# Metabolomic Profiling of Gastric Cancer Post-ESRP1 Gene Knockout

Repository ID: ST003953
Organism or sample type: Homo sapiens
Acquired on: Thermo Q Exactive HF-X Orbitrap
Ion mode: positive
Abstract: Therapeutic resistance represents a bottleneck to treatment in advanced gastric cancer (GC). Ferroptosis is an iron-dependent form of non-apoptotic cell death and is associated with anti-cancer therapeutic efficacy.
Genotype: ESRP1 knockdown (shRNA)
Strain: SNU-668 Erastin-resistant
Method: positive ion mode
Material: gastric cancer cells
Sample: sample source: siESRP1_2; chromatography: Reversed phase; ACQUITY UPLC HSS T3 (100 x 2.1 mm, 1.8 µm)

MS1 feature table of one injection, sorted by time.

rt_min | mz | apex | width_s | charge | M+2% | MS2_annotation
4.61 | 80.0500 | 2.9e7 | 6 | - | - |
4.62 | 73.5323 | 2.3e7 | 2 | - | - |
4.63 | 151.0351 | 8.6e7 | 5 | - | - |
4.63 | 94.0454 | 8.4e7 | 5 | - | - |
4.63 | 103.5608 | 1.5e7 | 62 | - | - |
4.64 | 82.0656 | 1.8e7 | 6 | - | - |
4.65 | 121.1224 | 2.9e7 | 5 | - | - |
4.66 | 128.0193 | 2.9e7 | 9 | - | - |
4.69 | 82.0656 | 1.8e7 | 2 | - | - |
4.69 | 110.0089 | 2.1e7 | 2 | - | - |
4.70 | 128.0193 | 2.9e7 | 3 | - | - |
4.71 | 95.0442 | 1.5e7 | 13 | - | - |
4.73 | 94.0454 | 8.9e7 | 7 | - | - |
4.73 | 110.0089 | 2.2e7 | 3 | - | - |
4.74 | 102.1280 | 2.3e7 | 42 | - | - |
4.76 | 121.1224 | 3.0e7 | 6 | - | - |
4.76 | 103.5608 | 1.5e7 | 8 | - | - |
4.77 | 151.0351 | 8.8e7 | 8 | - | - |
4.78 | 82.0656 | 1.7e7 | 6 | - | - |
4.79 | 82.5376 | 8.0e7 | 5 | - | - |
4.79 | 121.1224 | 2.7e7 | 4 | - | - |
4.81 | 73.5323 | 2.5e7 | 5 | - | - |
4.82 | 94.0454 | 1.0e8 | 7 | - | - |
4.83 | 282.2785 | 1.6e7 | 53 | 1 | - | C18H36NO+
4.83 | 151.0351 | 9.5e7 | 6 | - | - |
4.83 | 73.5323 | 2.5e7 | 3 | - | - |
4.83 | 102.1280 | 2.4e7 | 4 | - | - |
4.84 | 84.0812 | 2.4e8 | 2 | 1 | - |
4.85 | 128.0193 | 3.0e7 | 13 | - | - |
4.86 | 82.5375 | 8.7e7 | 5 | - | - |
4.86 | 110.0089 | 2.5e7 | 9 | - | - |
4.87 | 83.5363 | 1.5e7 | 72 | - | - |
4.87 | 84.0812 | 2.7e8 | 3 | - | - |
4.87 | 103.5608 | 1.7e7 | 4 | - | - |
4.88 | 82.5376 | 7.5e7 | 3 | - | - |
4.89 | 94.0454 | 1.1e8 | 4 | - | - |
4.90 | 95.0442 | 1.7e7 | 15 | - | - |
4.93 | 82.5376 | 8.9e7 | 6 | - | - |
4.93 | 80.0499 | 3.1e7 | 11 | - | - |
4.93 | 121.1224 | 2.9e7 | 6 | - | - |
4.94 | 151.0351 | 9.3e7 | 4 | - | - |
4.95 | 121.1224 | 2.8e7 | 2 | - | - |
4.95 | 83.5363 | 1.5e7 | 2 | - | - |
4.96 | 94.0454 | 1.1e8 | 3 | - | - |
4.96 | 151.0351 | 1.0e8 | 3 | - | - |
4.99 | 128.0193 | 3.0e7 | 4 | - | - |
5.01 | 84.0812 | 2.8e8 | 9 | - | - |
5.01 | 73.5323 | 2.8e7 | 10 | - | - |
5.02 | 94.0454 | 1.2e8 | 2 | - | - |
5.02 | 151.0351 | 1.0e8 | 3 | - | - |
5.02 | 110.0089 | 2.4e7 | 5 | - | - |
5.05 | 102.1280 | 2.6e7 | 11 | - | - |
5.05 | 128.0192 | 3.1e7 | 6 | - | - |
5.07 | 82.5375 | 1.0e8 | 7 | - | - |
5.07 | 80.0499 | 3.2e7 | 5 | - | - |
5.07 | 110.0089 | 2.5e7 | 10 | - | - |
5.07 | 83.5363 | 1.6e7 | 7 | - | - |
5.08 | 84.0812 | 2.9e8 | 4 | - | - |
5.08 | 94.0454 | 1.1e8 | 3 | - | - |
5.08 | 151.0351 | 1.1e8 | 3 | - | - |
5.09 | 73.5323 | 2.8e7 | 3 | - | - |
5.11 | 82.5375 | 1.0e8 | 6 | - | - |
5.12 | 151.0351 | 1.1e8 | 4 | - | - |
5.12 | 102.1280 | 2.9e7 | 2 | - | - |
5.15 | 84.0812 | 2.7e8 | 2 | 1 | - |
5.15 | 121.1224 | 2.9e7 | 5 | - | - |
5.15 | 102.1280 | 2.8e7 | 2 | - | - |
5.19 | 84.0812 | 3.0e8 | 5 | - | - |
5.19 | 94.0454 | 1.2e8 | 7 | - | - |
5.22 | 73.5323 | 2.9e7 | 5 | - | - |
5.23 | 95.0442 | 2.1e7 | 18 | - | - |
5.23 | 94.0454 | 1.3e8 | 10 | - | - |
5.23 | 151.0351 | 1.2e8 | 8 | - | - |
5.23 | 82.5375 | 1.0e8 | 3 | 1 | - |
5.23 | 102.1280 | 3.2e7 | 5 | - | - |
5.23 | 128.0193 | 3.1e7 | 4 | - | - |
5.24 | 73.5323 | 3.1e7 | 8 | 1 | - |
5.24 | 110.0089 | 2.7e7 | 3 | - | - |
5.24 | 82.0656 | 1.9e7 | 7 | - | - |
5.25 | 84.0812 | 2.9e8 | 7 | 1 | - |
5.25 | 80.0499 | 3.2e7 | 7 | - | - |
5.25 | 85.0846 | 1.8e7 | 2 | - | - |
5.26 | 128.0193 | 2.9e7 | 2 | - | - |
5.27 | 82.0656 | 1.8e7 | 2 | - | - |
5.28 | 110.0089 | 2.7e7 | 5 | - | - |
5.29 | 218.2111 | 3.5e7 | 3 | 1 | - | C12H28NO2+
5.30 | 102.1280 | 3.2e7 | 7 | - | - |
5.34 | 151.0351 | 1.2e8 | 3 | - | - |
5.34 | 128.0193 | 3.0e7 | 3 | - | - |
5.34 | 142.0712 | 2.3e7 | 55 | - | - |
5.36 | 84.0812 | 3.0e8 | 3 | - | - |
5.36 | 82.0656 | 1.8e7 | 6 | - | - |
5.37 | 121.1224 | 2.9e7 | 11 | - | - |
5.37 | 95.0442 | 2.1e7 | 6 | - | - |
5.37 | 102.0916 | 1.4e7 | 16 | - | - |
5.38 | 128.0193 | 3.2e7 | 4 | - | - |
5.38 | 414.3051 | 1.8e7 | 13 | 1 | 4 |
5.39 | 123.0405 | 3.8e7 | 3 | - | - |
5.40 | 151.0351 | 1.3e8 | 4 | - | - |
5.40 | 82.5375 | 1.1e8 | 4 | 1 | - |
5.40 | 80.0499 | 3.2e7 | 3 | 1 | - |
5.40 | 82.0656 | 1.9e7 | 6 | - | - |
5.41 | 94.0454 | 1.5e8 | 4 | - | - |
5.44 | 128.0193 | 3.3e7 | 4 | 1 | - |
5.44 | 110.0089 | 2.9e7 | 7 | - | - |
5.44 | 82.0142 | 1.5e7 | 21 | - | - |
5.44 | 94.0454 | 1.5e8 | 3 | - | - |
5.44 | 151.0351 | 1.3e8 | 3 | - | - |
5.44 | 80.0500 | 3.1e7 | 2 | - | - |
5.48 | 94.0454 | 1.3e8 | 2 | - | - |
5.50 | 110.0089 | 2.9e7 | 5 | - | - |
5.51 | 84.0812 | 2.9e8 | 7 | 1 | - |
5.52 | 82.5375 | 1.1e8 | 5 | - | - |
5.55 | 128.0193 | 3.2e7 | 6 | - | - |
5.55 | 73.5323 | 3.7e7 | 13 | - | - |
5.55 | 82.0656 | 2.0e7 | 9 | - | - |
5.55 | 82.0142 | 1.6e7 | 7 | 1 | 17 |
5.55 | 83.5363 | 1.5e7 | 29 | - | - |
5.56 | 84.0812 | 3.1e8 | 7 | - | - |
5.56 | 80.0499 | 3.1e7 | 16 | - | - |
5.60 | 151.0351 | 1.4e8 | 9 | - | - |
5.61 | 102.0916 | 1.8e7 | 10 | - | - |
5.62 | 102.1280 | 3.8e7 | 17 | - | - |
5.65 | 82.0656 | 1.8e7 | 3 | - | - |
5.65 | 151.0351 | 1.5e8 | 2 | - | - |
5.66 | 110.0089 | 3.1e7 | 10 | - | - |
5.66 | 88.1125 | 1.4e7 | 7 | - | - |
5.67 | 82.5375 | 1.2e8 | 5 | - | - |
5.67 | 82.0142 | 1.6e7 | 15 | - | - |
5.69 | 84.0812 | 3.1e8 | 9 | - | - |
5.69 | 73.5323 | 4.1e7 | 9 | 1 | - |
5.69 | 189.0969 | 1.8e7 | 99 | - | - |
5.69 | 152.0359 | 1.8e7 | 80 | 1 | 8 |
5.69 | 94.0454 | 1.7e8 | 4 | - | - |
5.69 | 151.0351 | 1.6e8 | 2 | 1 | 15 |
5.69 | 170.0660 | 1.3e8 | 91 | 1 | 16 |
5.72 | 151.0351 | 1.5e8 | 2 | 1 | 2 |
5.72 | 123.0404 | 4.9e7 | 32 | - | - |
5.72 | 103.5608 | 2.9e7 | 52 | - | - |
5.72 | 94.0454 | 1.8e8 | 2 | - | - |
5.72 | 142.0712 | 2.9e7 | 23 | 1 | - |
5.72 | 95.0442 | 2.8e7 | 22 | - | - |
5.72 | 83.5363 | 1.7e7 | 12 | - | - |
5.72 | 83.0379 | 1.5e7 | 98 | - | - |
5.74 | 82.5376 | 1.2e8 | 6 | - | - |
5.79 | 151.0352 | 1.5e8 | 4 | - | - |
5.80 | 110.0089 | 2.6e7 | 4 | - | - |
5.81 | 82.5377 | 9.3e7 | 2 | - | - |
5.81 | 102.1280 | 4.6e7 | 9 | - | - |
5.81 | 88.1125 | 1.7e7 | 9 | - | - |
5.82 | 472.3470 | 3.3e7 | 11 | 1 | 5 | C22H50NO9+
5.83 | 142.0712 | 3.1e7 | 14 | - | - |
5.83 | 187.1261 | 2.0e7 | 4 | 1 | 6 |
5.83 | 88.1126 | 1.9e7 | 2 | - | - |
5.84 | 110.0089 | 2.4e7 | 3 | - | - |
5.84 | 83.5363 | 1.5e7 | 8 | - | - |
5.85 | 94.0454 | 1.9e8 | 6 | - | - |
5.85 | 151.0351 | 1.5e8 | 8 | - | - |
5.85 | 73.5323 | 4.0e7 | 4 | - | - |
5.85 | 95.0442 | 2.9e7 | 15 | - | - |
5.85 | 94.5458 | 2.4e7 | 19 | - | - |
5.86 | 211.0924 | 1.4e7 | 39 | 1 | - |
5.87 | 114.0915 | 2.9e7 | 12 | - | - |
5.89 | 110.0089 | 2.4e7 | 2 | - | - |
5.89 | 82.0656 | 1.7e7 | 3 | - | - |
5.90 | 82.5376 | 8.9e7 | 8 | - | - |
5.92 | 530.3888 | 3.0e7 | 5 | 1 | 8 | C25H56NO10+
5.93 | 246.2424 | 5.3e7 | 3 | 1 | - | C14H32NO2+
5.93 | 290.2683 | 1.8e7 | 3 | 1 | - | C16H36NO3+
5.93 | 535.3443 | 1.7e7 | 5 | 1 | - |
5.93 | 102.1280 | 1.0e8 | 7 | - | - |
5.96 | 102.1280 | 1.1e8 | 2 | - | - |
5.98 | 114.0915 | 2.2e7 | 5 | - | - |
5.99 | 245.0781 | 1.8e7 | 3 | 1 | - |
5.99 | 346.1493 | 1.6e7 | 2 | 1 | 16 |
6.00 | 149.0233 | 1.8e8 | 3 | 1 | - |
6.00 | 223.0962 | 6.0e7 | 3 | 1 | - |
6.00 | 209.0806 | 1.7e7 | 3 | 1 | - |
6.01 | 82.5376 | 3.5e7 | 5 | - | - |
6.02 | 279.0928 | 1.8e7 | 3 | 1 | 22 |
6.03 | 387.1795 | 3.2e8 | 3 | 1 | 4 |
6.03 | 409.1614 | 1.4e8 | 3 | 1 | 4 |
6.03 | 318.2998 | 1.4e8 | 3 | 1 | 2 |
6.03 | 404.2061 | 1.1e8 | 3 | 1 | 4 | C22H30NO6+
6.03 | 425.1353 | 9.8e7 | 3 | 1 | 6 |
6.03 | 105.0702 | 6.9e7 | 4 | 1 | - | C8H9+
6.03 | 121.0649 | 4.4e7 | 3 | 1 | - | C8H9O+
6.03 | 362.3257 | 3.0e7 | 3 | 1 | - |
6.03 | 267.1223 | 2.3e7 | 4 | 1 | - | C14H19O5+
6.03 | 455.1541 | 2.0e7 | 2 | 1 | 11 |
6.03 | 205.0783 | 1.4e7 | 2 | 2 | - |
6.04 | 274.2736 | 4.8e8 | 3 | 1 | 2 |
6.05 | 230.2476 | 2.4e7 | 3 | 1 | - |
6.06 | 102.1280 | 1.6e8 | 3 | - | - |
6.06 | 376.2588 | 7.6e7 | 3 | 1 | 3 |
6.06 | 393.2852 | 1.9e7 | 3 | 1 | - |
6.06 | 398.2406 | 1.6e7 | 3 | 1 | - |
6.07 | 84.0812 | 4.6e8 | 5 | 1 | - |
6.07 | 288.2892 | 1.7e8 | 4 | 1 | 2 |
6.07 | 114.0915 | 2.6e7 | 6 | - | - |
6.07 | 477.3789 | 1.6e7 | 3 | 1 | - |
6.08 | 121.1224 | 3.3e7 | 34 | - | - |
6.08 | 304.2993 | 5.0e7 | 3 | 1 | 3 | C21H38N+
6.09 | 225.1958 | 6.8e7 | 3 | 1 | - |
6.09 | 82.0656 | 2.0e7 | 15 | 1 | - |
6.09 | 219.0938 | 1.4e7 | 3 | 2 | - |
6.10 | 415.2108 | 8.8e8 | 3 | 1 | 4 |
6.10 | 437.1927 | 3.0e8 | 3 | 1 | 4 |
6.10 | 432.2374 | 2.3e8 | 3 | 1 | 5 |
6.10 | 119.0856 | 2.3e8 | 3 | 1 | - |
6.10 | 453.1665 | 1.9e8 | 4 | 1 | 7 |
6.10 | 135.0804 | 6.3e7 | 4 | 1 | - | C9H11O+
6.10 | 281.1379 | 4.6e7 | 3 | 1 | - | C15H21O5+
6.10 | 91.0546 | 4.4e7 | 3 | 1 | - |
6.10 | 516.2947 | 3.6e7 | 3 | 1 | 8 |
6.10 | 107.0858 | 2.3e7 | 4 | 1 | - | C8H11+
6.10 | 460.2683 | 1.9e7 | 6 | - | - |
6.10 | 846.4414 | 1.6e7 | 2 | 1 | 14 |
6.11 | 502.3153 | 1.7e7 | 3 | 1 | - |
6.12 | 302.3048 | 9.4e7 | 3 | 1 | 2 |
6.12 | 346.3309 | 3.2e7 | 3 | 1 | - |
6.14 | 84.0812 | 4.5e8 | 7 | 1 | - |
6.14 | 172.1694 | 3.3e7 | 3 | 1 | - | C10H22NO+
6.15 | 359.2874 | 5.8e7 | 3 | 1 | 4 |
6.15 | 377.2980 | 3.9e7 | 3 | 1 | - |
6.15 | 430.3456 | 3.8e7 | 3 | 1 | - |
6.15 | 372.3101 | 2.7e7 | 3 | 1 | 4 |
6.15 | 435.3011 | 2.2e7 | 3 | 1 | 5 |
6.15 | 358.2812 | 1.8e7 | 3 | - | - |
6.15 | 316.3204 | 2.7e7 | 5 | 1 | - | C19H42NO2+
6.15 | 130.1590 | 1.5e7 | 13 | - | - | C8H20N+
6.16 | 398.3257 | 4.2e7 | 3 | 1 | - | CAR 16:1, C23H43NO4 [M+H]+
6.16 | 332.3305 | 3.8e7 | 3 | 1 | - |
6.17 | 114.0915 | 2.5e7 | 7 | - | - |
6.18 | 82.0656 | 2.0e7 | 3 | - | - |
6.18 | 284.2944 | 1.5e7 | 19 | - | - |
6.19 | 297.2028 | 2.3e7 | 3 | 1 | - |
6.19 | 165.0882 | 1.9e7 | 3 | - | - |
6.20 | 374.3622 | 2.6e7 | 3 | 1 | - |
6.21 | 330.3360 | 7.3e7 | 3 | 1 | 3 | C20H44NO2+
6.22 | 403.3603 | 1.9e8 | 3 | 1 | 3 |
6.22 | 400.3415 | 1.5e8 | 3 | 1 | 3 | C23H46NO4+
6.22 | 356.3516 | 2.2e7 | 4 | 1 | - |
6.23 | 426.3570 | 1.6e8 | 3 | 1 | 4 | C25H48NO4+
6.24 | 102.1280 | 2.5e8 | 11 | - | - |
6.25 | 84.0812 | 4.4e8 | 12 | - | - |
6.25 | 383.2033 | 3.3e7 | 3 | 1 | - |
6.26 | 149.0232 | 8.3e7 | 3 | 1 | - |
6.26 | 301.1405 | 4.9e7 | 3 | 1 | - |
6.26 | 279.1586 | 4.0e7 | 3 | 1 | - | C16H23O4+
6.26 | 82.0656 | 1.8e7 | 25 | - | - |
6.27 | 296.2579 | 2.7e7 | 4 | 1 | - |
6.27 | 318.2397 | 1.5e7 | 4 | 1 | - |
6.28 | 200.2007 | 3.6e7 | 3 | 1 | - |
6.29 | 358.3671 | 3.3e7 | 3 | 1 | 3 | C22H48NO2+
6.29 | 428.3715 | 3.1e7 | 3 | 1 | - |
6.29 | 403.2318 | 1.4e7 | 3 | 1 | - |
6.30 | 425.2136 | 2.8e7 | 3 | 1 | - |
6.33 | 494.3231 | 2.4e7 | 5 | 1 | - |
6.33 | 114.0915 | 1.8e7 | 4 | - | - |
6.33 | 102.1280 | 2.7e8 | 6 | - | - |
6.36 | 252.2317 | 2.5e7 | 3 | 1 | - |
6.36 | 114.0915 | 2.1e7 | 3 | - | - |
6.39 | 310.3098 | 2.5e7 | 23 | - | - |
6.40 | 102.1280 | 2.9e8 | 5 | - | - |
6.40 | 278.2474 | 1.1e8 | 4 | 1 | - | C18H32NO+
6.40 | 88.1125 | 9.7e7 | 32 | - | - |
6.40 | 303.1772 | 2.5e7 | 23 | - | - | C11H23N6O4+
6.40 | 261.2208 | 1.9e7 | 4 | 1 | - | C18H29O+
6.40 | 228.2319 | 1.2e8 | 3 | 1 | - | C14H29NO [M+H]+
6.40 | 786.5999 | 3.0e7 | 10 | 1 | 14 | PC 36:2, C44H84NO8P [M+H]+
6.43 | 254.2475 | 2.8e8 | 3 | 1 | - | C16H32NO+
6.44 | 95.0858 | 2.2e7 | 2 | 1 | - | C7H11+
6.44 | 480.3076 | 1.9e7 | 4 | 1 | - | LPE 18:1, C23H46NO7P [M+H]+
6.44 | 81.0703 | 1.5e7 | 2 | - | - |
6.46 | 91.0546 | 2.7e7 | 4 | 1 | - |
6.46 | 170.1537 | 2.7e7 | 4 | 1 | - | C10H20NO+
6.46 | 114.0915 | 2.6e7 | 4 | - | - |
6.47 | 280.2630 | 3.0e9 | 4 | 1 | 2 | C18H34NO+
6.47 | 263.2365 | 5.2e8 | 4 | 1 | 2 | C18H31O+
6.47 | 84.0811 | 2.6e8 | 4 | - | - |
6.47 | 559.5186 | 1.5e8 | 3 | 1 | - | C36H67N2O2+
6.47 | 245.2260 | 1.3e8 | 4 | 1 | 2 | C18H29+
6.47 | 198.1850 | 3.3e7 | 4 | 1 | - | C12H24NO+
6.47 | 95.0860 | 3.2e7 | 3 | 1 | - | C7H11+
6.47 | 184.1694 | 2.7e7 | 4 | 1 | - | C11H22NO+
6.47 | 109.1014 | 2.4e7 | 4 | 1 | - | C8H13+
6.47 | 156.1381 | 2.0e7 | 4 | 1 | - | C9H18NO+
6.47 | 105.0701 | 1.4e7 | 4 | 1 | - | C8H9+
6.47 | 242.2473 | 1.4e7 | 4 | 1 | - |
6.47 | 142.1225 | 2.5e7 | 13 | 1 | - | C8H16NO+
6.47 | 224.2005 | 1.7e7 | 4 | 1 | - | C14H26NO+
6.47 | 128.1070 | 1.5e7 | 5 | - | - | C7H14NO+
6.47 | 118.0652 | 1.5e7 | 5 | 1 | - |
6.48 | 81.0703 | 1.9e7 | 3 | - | - |
6.49 | 102.1280 | 2.5e8 | 3 | - | - |
6.49 | 438.2971 | 6.1e7 | 3 | 1 | 4 | C21H44NO6P [M+H]+
6.49 | 496.3389 | 4.9e7 | 3 | 1 | 6 | LPC 16:0, C24H50NO7P [M+H]+
6.49 | 268.2631 | 2.6e7 | 3 | 1 | - |
6.50 | 559.4169 | 7.4e7 | 3 | 1 | 6 |
6.50 | 441.3175 | 6.3e7 | 3 | 1 | - |
6.50 | 760.5839 | 4.0e7 | 12 | 1 | 11 | PC 34:1, C42H82NO8P [M+H]+
6.50 | 309.2028 | 3.2e7 | 3 | 1 | - |
6.50 | 499.3596 | 1.7e7 | 2 | 1 | - |
6.50 | 367.2445 | 1.5e7 | 2 | 1 | - |
6.50 | 501.3751 | 1.5e7 | 3 | 1 | - |
6.50 | 522.3544 | 5.0e7 | 5 | 1 | 6 | LPC 18:1, C26H52NO7P [M+H]+
6.50 | 177.0881 | 2.4e7 | 3 | 1 | - |
6.51 | 730.5369 | 6.4e7 | 6 | 1 | 12 | PC 32:2, C40H76NO8P [M+H]+
6.53 | 256.2631 | 1.5e9 | 2 | 1 | 1 |
6.54 | 537.5343 | 4.5e7 | 3 | 1 | 6 |
6.54 | 561.5344 | 2.5e7 | 12 | 1 | - |
6.54 | 704.5213 | 2.2e7 | 7 | 1 | 14 | PC 30:1, C38H74NO8P [M+H]+
6.55 | 282.2786 | 5.9e9 | 6 | 1 | 2 |
6.55 | 563.5499 | 3.9e8 | 4 | 1 | 7 |
6.55 | 247.2416 | 9.0e7 | 5 | 1 | - | C18H31+
6.55 | 240.2318 | 1.9e7 | 5 | 1 | - |
6.55 | 135.1167 | 1.4e7 | 6 | - | - |
6.56 | 265.2521 | 2.3e8 | 5 | 1 | 2 | C18H33O+
6.56 | 212.2005 | 2.6e7 | 5 | 1 | - | C13H26NO+
6.57 | 226.2163 | 2.4e7 | 6 | 1 | - | C14H28NO+
6.57 | 304.2607 | 2.1e7 | 4 | 1 | - |
6.59 | 463.3384 | 1.8e7 | 7 | 1 | - |
6.59 | 308.2942 | 1.5e7 | 4 | 1 | - |
6.61 | 756.5526 | 1.5e7 | 7 | 1 | - | PC 34:3, C42H78NO8P [M+H]+
6.67 | 413.2654 | 2.4e8 | 3 | 1 | 4 |
6.68 | 149.0232 | 8.5e7 | 3 | 1 | - |
6.68 | 391.2835 | 8.0e7 | 3 | 1 | - |
6.68 | 429.2393 | 2.7e7 | 3 | 1 | 7 |
6.68 | 284.2943 | 4.1e8 | 3 | 1 | 2 |
6.68 | 293.2834 | 3.5e7 | 4 | 1 | - |
6.68 | 591.5813 | 3.3e7 | 4 | 1 | - |
6.69 | 310.3099 | 1.0e9 | 3 | 1 | 2 |
6.69 | 619.6127 | 1.7e7 | 3 | 1 | - |
6.70 | 102.1280 | 3.4e8 | 14 | 1 | - |
6.70 | 393.2969 | 6.0e7 | 3 | 1 | 3 |
6.75 | 84.0813 | 2.4e8 | 2 | - | - |
6.78 | 200.0471 | 1.8e7 | 12 | 1 | 35 | Fenclonine, C9H10ClNO2 [M+H]+
6.83 | 338.3411 | 1.2e8 | 3 | 1 | 3 | FA 22:1 amide, C22H43NO [M+H]+
6.84 | 102.1280 | 3.5e8 | 8 | - | - |
6.84 | 312.3254 | 2.5e7 | 3 | 1 | - |
6.88 | 80.0499 | 1.6e7 | 4 | - | - |
6.89 | 84.0812 | 2.1e8 | 4 | - | - |
6.90 | 758.5684 | 3.8e7 | 8 | 1 | - | PC 34:2, C42H80NO8P [M+H]+
6.90 | 780.5505 | 2.2e7 | 10 | 1 | - |
6.90 | 703.5737 | 2.1e7 | 8 | 1 | - |
6.90 | 725.5557 | 1.6e7 | 8 | 1 | - |
6.93 | 449.3594 | 1.4e9 | 5 | 1 | 4 |
6.93 | 427.3775 | 3.5e8 | 4 | 1 | 5 | C26H51O4+
6.93 | 465.3333 | 2.9e8 | 4 | 1 | 6 |
6.93 | 444.4041 | 1.5e8 | 5 | 1 | 5 | C26H54NO4+
6.93 | 139.1116 | 4.5e7 | 5 | 1 | - | C9H15O+
6.93 | 121.1013 | 2.3e7 | 4 | 1 | - | C9H13+
6.93 | 185.1171 | 2.3e7 | 5 | 1 | - | C10H17O3+
6.93 | 245.1744 | 2.1e7 | 4 | 1 | - | C13H25O4+
6.93 | 315.2524 | 1.9e7 | 4 | 1 | - | C18H35O4+
6.93 | 875.7304 | 1.8e7 | 3 | 1 | 21 | C52H100NaO8+
6.93 | 203.1276 | 1.6e7 | 4 | 1 | - |
6.96 | 414.3052 | 2.7e7 | 48 | - | - | C19H44NO8+
6.99 | 732.5527 | 2.8e7 | 10 | 1 | - |
6.99 | 754.5348 | 1.8e7 | 13 | - | - |
7.01 | 102.1280 | 3.5e8 | 7 | - | - |
7.06 | 102.1280 | 3.6e8 | 2 | 1 | - |
7.07 | 84.0812 | 1.7e8 | 6 | - | - |
7.09 | 116.1435 | 4.0e7 | 10 | - | - |
7.10 | 477.3905 | 2.0e7 | 4 | 1 | 5 |
7.11 | 102.1280 | 3.9e8 | 4 | - | - |
7.13 | 88.1125 | 1.2e8 | 34 | - | - |
7.15 | 84.0812 | 1.8e8 | 4 | - | - |
7.15 | 102.0916 | 1.7e7 | 4 | - | - |
7.18 | 88.1125 | 1.2e8 | 22 | - | - |
7.19 | 103.1313 | 2.6e7 | 2 | - | - |
7.24 | 103.1313 | 2.5e7 | 4 | - | - |
7.27 | 102.1280 | 3.9e8 | 4 | 1 | - |
7.27 | 130.1590 | 3.1e7 | 55 | - | - | C8H20N+
7.28 | 84.0812 | 1.6e8 | 10 | - | - |
7.30 | 477.3024 | 6.2e7 | 52 | 1 | - |
7.31 | 419.2607 | 1.4e8 | 52 | 1 | - |
7.31 | 361.2190 | 1.2e8 | 49 | 1 | 3 |
7.31 | 303.1772 | 4.8e7 | 47 | 1 | - |
7.31 | 116.1435 | 4.4e7 | 22 | - | - |
7.31 | 535.3442 | 1.8e7 | 53 | 1 | - |
7.38 | 103.1314 | 2.4e7 | 9 | - | - |
7.38 | 96.9221 | 1.8e7 | 8 | - | - |
7.41 | 80.9483 | 2.0e7 | 18 | - | - |
7.41 | 245.1356 | 1.9e7 | 47 | - | - |
7.43 | 84.0812 | 2.0e8 | 5 | - | - |
7.44 | 96.9221 | 2.5e7 | 4 | - | - |
7.45 | 112.8959 | 2.9e7 | 7 | - | - |
7.45 | 435.2346 | 1.6e7 | 53 | - | - |
7.47 | 114.0915 | 1.4e7 | 3 | - | - |
7.49 | 282.2787 | 5.8e8 | 4 | 1 | 2 |
7.49 | 280.2631 | 1.1e8 | 5 | 1 | 4 | C18H34NO+
7.49 | 256.2631 | 6.3e7 | 5 | 1 | - |
7.49 | 310.3098 | 4.0e7 | 4 | 1 | - |
7.49 | 284.2943 | 1.9e7 | 4 | 1 | - |
7.49 | 263.2365 | 1.9e7 | 4 | 1 | - | C18H31O+
7.49 | 265.2521 | 1.8e7 | 4 | 1 | - |
7.50 | 84.0812 | 4.1e8 | 6 | 1 | - |
7.50 | 102.0917 | 2.1e7 | 21 | - | - |
